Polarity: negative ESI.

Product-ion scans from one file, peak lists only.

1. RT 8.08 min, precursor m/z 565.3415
<pre>
1) 563.336	100
2) 565.341	6
</pre>

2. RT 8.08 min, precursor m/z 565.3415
<pre>
1) 78.959	26
2) 152.996	26
3) 171.103	15
4) 255.233	25
5) 256.237	27
6) 257.239	19
7) 393.232	16
8) 565.341	100
</pre>

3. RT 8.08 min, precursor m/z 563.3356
<pre>
1) 563.336	100
</pre>

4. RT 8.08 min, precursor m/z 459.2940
<pre>
1) 373.185	5
2) 459.294	100
</pre>

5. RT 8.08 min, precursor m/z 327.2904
<pre>
1) 281.285	30
2) 327.291	100
</pre>

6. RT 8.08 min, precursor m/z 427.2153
<pre>
1) 427.215	100
</pre>

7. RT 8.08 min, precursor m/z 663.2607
<pre>
1) 78.959	28
2) 116.928	3
3) 178.885	6
4) 179.892	4
5) 180.900	6
6) 196.895	100
7) 663.260	12
</pre>

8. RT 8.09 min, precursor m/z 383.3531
<pre>
1) 337.348	2
2) 383.354	100
</pre>

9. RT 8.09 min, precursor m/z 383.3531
<pre>
1) 337.347	2
2) 383.353	100
</pre>

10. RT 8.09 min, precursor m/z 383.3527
<pre>
1) 337.348	2
2) 383.353	100
</pre>

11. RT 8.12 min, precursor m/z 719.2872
<pre>
1) 719.287	100
</pre>

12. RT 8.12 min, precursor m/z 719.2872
<pre>
1) 78.959	10
2) 178.885	14
3) 179.892	6
4) 180.900	7
5) 196.895	100
6) 255.233	4
7) 671.267	4
8) 719.289	78
</pre>

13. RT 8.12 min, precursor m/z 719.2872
<pre>
1) 78.959	11
2) 178.885	13
3) 179.892	6
4) 180.900	6
5) 196.895	100
6) 255.233	6
7) 719.289	67
</pre>

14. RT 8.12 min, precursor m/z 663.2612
<pre>
1) 563.336	100
2) 564.339	30
3) 565.341	6
4) 619.362	67
5) 620.365	23
6) 621.368	5
7) 663.261	35
</pre>

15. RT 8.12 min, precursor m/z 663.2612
<pre>
1) 78.959	5
2) 178.884	29
3) 179.892	3
4) 180.900	7
5) 196.895	100
6) 663.262	90
</pre>

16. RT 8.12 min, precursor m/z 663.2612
<pre>
1) 78.959	6
2) 178.884	13
3) 180.900	6
4) 196.895	100
5) 663.262	63
</pre>

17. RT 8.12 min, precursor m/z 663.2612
<pre>
1) 78.959	5
2) 178.884	12
3) 180.900	6
4) 196.895	100
5) 663.261	58
</pre>

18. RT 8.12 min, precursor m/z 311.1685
<pre>
1) 311.169	100
</pre>

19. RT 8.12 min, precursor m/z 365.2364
<pre>
1) 96.960	13
2) 365.237	100
</pre>

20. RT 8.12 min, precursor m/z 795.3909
<pre>
1) 738.508	5
2) 742.503	100
3) 743.507	48
4) 744.515	19
5) 745.507	5
6) 771.391	79
7) 772.393	41
8) 773.396	13
9) 774.401	4
10) 795.391	65
</pre>

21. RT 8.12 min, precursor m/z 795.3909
<pre>
1) 78.959	6
2) 178.884	14
3) 179.892	3
4) 180.900	6
5) 196.895	100
6) 457.109	4
7) 795.392	66
</pre>

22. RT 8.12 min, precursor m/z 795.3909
<pre>
1) 78.959	6
2) 178.885	14
3) 179.892	3
4) 180.900	5
5) 196.895	100
6) 457.109	4
7) 795.392	60
</pre>

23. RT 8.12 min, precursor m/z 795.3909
<pre>
1) 78.959	7
2) 178.884	12
3) 180.900	6
4) 196.895	100
5) 457.110	4
6) 795.392	58
</pre>

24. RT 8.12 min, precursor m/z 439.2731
<pre>
1) 439.273	100
</pre>

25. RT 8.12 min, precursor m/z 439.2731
<pre>
1) 96.960	14
2) 439.274	100
</pre>

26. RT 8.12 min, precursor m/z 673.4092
<pre>
1) 152.996	64
2) 255.233	100
3) 256.236	43
4) 257.239	20
5) 279.233	16
6) 280.236	15
7) 281.247	26
8) 391.226	38
9) 392.230	19
10) 393.232	15
11) 409.236	12
12) 417.238	9
13) 627.404	80
</pre>

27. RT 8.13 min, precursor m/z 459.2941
<pre>
1) 459.294	100
</pre>

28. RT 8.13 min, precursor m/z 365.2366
<pre>
1) 365.237	100
</pre>

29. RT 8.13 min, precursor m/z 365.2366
<pre>
1) 96.960	13
2) 365.237	100
</pre>

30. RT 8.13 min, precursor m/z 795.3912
<pre>
1) 78.959	6
2) 178.884	12
3) 179.892	4
4) 180.900	6
5) 196.895	100
6) 457.110	4
7) 795.392	62
</pre>

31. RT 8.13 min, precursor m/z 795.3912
<pre>
1) 78.959	6
2) 178.884	12
3) 179.892	3
4) 180.900	5
5) 196.895	100
6) 457.109	4
7) 795.392	63
</pre>

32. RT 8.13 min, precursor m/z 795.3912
<pre>
1) 78.959	6
2) 178.884	12
3) 179.892	3
4) 180.900	5
5) 196.895	100
6) 457.109	4
7) 795.392	60
</pre>

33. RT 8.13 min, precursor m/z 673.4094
<pre>
1) 78.959	61
2) 152.996	67
3) 255.233	100
4) 256.237	43
5) 257.240	20
6) 279.233	11
7) 280.236	17
8) 281.247	23
9) 391.226	41
10) 392.229	21
11) 393.232	17
12) 409.237	16
13) 417.239	10
14) 627.404	67
</pre>

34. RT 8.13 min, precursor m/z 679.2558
<pre>
1) 661.267	5
2) 663.261	100
3) 664.264	40
4) 665.265	11
5) 666.267	3
6) 679.256	4
</pre>

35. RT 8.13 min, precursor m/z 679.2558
<pre>
1) 78.959	40
2) 179.892	53
3) 196.895	100
4) 435.125	30
5) 647.267	58
6) 679.258	58
</pre>

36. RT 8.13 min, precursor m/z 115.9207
<pre>
1) 99.926	38
2) 115.921	100
</pre>

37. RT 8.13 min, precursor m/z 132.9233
<pre>
1) 115.921	100
</pre>

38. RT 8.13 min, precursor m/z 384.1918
<pre>
1) 381.195	17
2) 384.192	100
</pre>

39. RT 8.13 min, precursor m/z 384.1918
<pre>
1) 99.926	9
2) 100.926	5
3) 115.921	5
4) 116.921	2
5) 116.929	13
6) 117.929	8
7) 384.192	100
</pre>

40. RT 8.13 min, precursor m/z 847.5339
<pre>
1) 847.534	100
</pre>

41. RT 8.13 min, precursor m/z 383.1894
<pre>
1) 99.926	13
2) 115.921	8
3) 116.929	21
4) 337.348	2
5) 355.322	1
6) 371.191	1
7) 383.190	100
</pre>

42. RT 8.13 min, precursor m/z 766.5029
<pre>
1) 279.233	99
2) 766.506	100
</pre>

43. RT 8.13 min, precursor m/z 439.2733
<pre>
1) 96.960	14
2) 439.274	100
</pre>

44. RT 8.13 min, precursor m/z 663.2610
<pre>
1) 78.959	28
2) 178.884	14
3) 179.892	4
4) 180.900	6
5) 196.895	100
6) 663.261	16
</pre>

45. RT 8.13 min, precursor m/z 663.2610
<pre>
1) 78.959	28
2) 178.884	12
3) 179.892	4
4) 180.900	6
5) 196.895	100
6) 663.261	14
</pre>

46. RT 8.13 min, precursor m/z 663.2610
<pre>
1) 78.959	31
2) 99.926	2
3) 116.929	6
4) 178.884	6
5) 179.892	4
6) 180.900	6
7) 196.895	100
8) 663.260	13
</pre>

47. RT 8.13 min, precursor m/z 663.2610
<pre>
1) 78.959	29
2) 178.884	8
3) 179.892	4
4) 180.900	6
5) 196.895	100
6) 663.261	14
</pre>

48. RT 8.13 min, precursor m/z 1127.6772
<pre>
1) 1127.677	100
</pre>

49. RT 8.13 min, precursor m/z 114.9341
<pre>
1) 97.931	17
2) 99.926	8
3) 114.934	100
</pre>

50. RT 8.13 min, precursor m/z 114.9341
<pre>
1) 97.931	17
2) 99.926	7
3) 114.934	100
</pre>

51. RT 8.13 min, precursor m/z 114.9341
<pre>
1) 97.931	17
2) 99.926	8
3) 114.934	100
</pre>

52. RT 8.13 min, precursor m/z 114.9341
<pre>
1) 97.931	17
2) 99.926	8
3) 114.934	100
</pre>

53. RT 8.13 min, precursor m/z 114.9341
<pre>
1) 97.931	17
2) 99.926	7
3) 114.934	100
</pre>

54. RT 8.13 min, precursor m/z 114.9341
<pre>
1) 97.931	16
2) 99.926	6
3) 114.934	100
</pre>

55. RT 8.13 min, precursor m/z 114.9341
<pre>
1) 97.931	16
2) 99.926	9
3) 114.934	100
</pre>

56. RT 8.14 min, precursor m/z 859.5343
<pre>
1) 859.534	100
</pre>

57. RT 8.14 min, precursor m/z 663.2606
<pre>
1) 78.959	5
2) 178.884	26
3) 179.892	3
4) 180.900	6
5) 196.895	100
6) 663.261	84
</pre>

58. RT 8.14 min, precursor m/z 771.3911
<pre>
1) 59.013	4
2) 71.014	4
3) 78.959	6
4) 89.024	7
5) 101.024	4
6) 113.024	2
7) 119.035	3
8) 178.884	14
9) 179.892	3
10) 180.900	5
11) 196.895	100
12) 279.233	2
13) 457.108	3
14) 591.519	4
15) 771.389	72
</pre>

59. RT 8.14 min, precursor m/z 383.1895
<pre>
1) 99.926	13
2) 115.921	9
3) 116.929	22
4) 337.347	3
5) 355.321	3
6) 383.190	100
</pre>

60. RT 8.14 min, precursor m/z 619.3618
<pre>
1) 619.362	100
</pre>
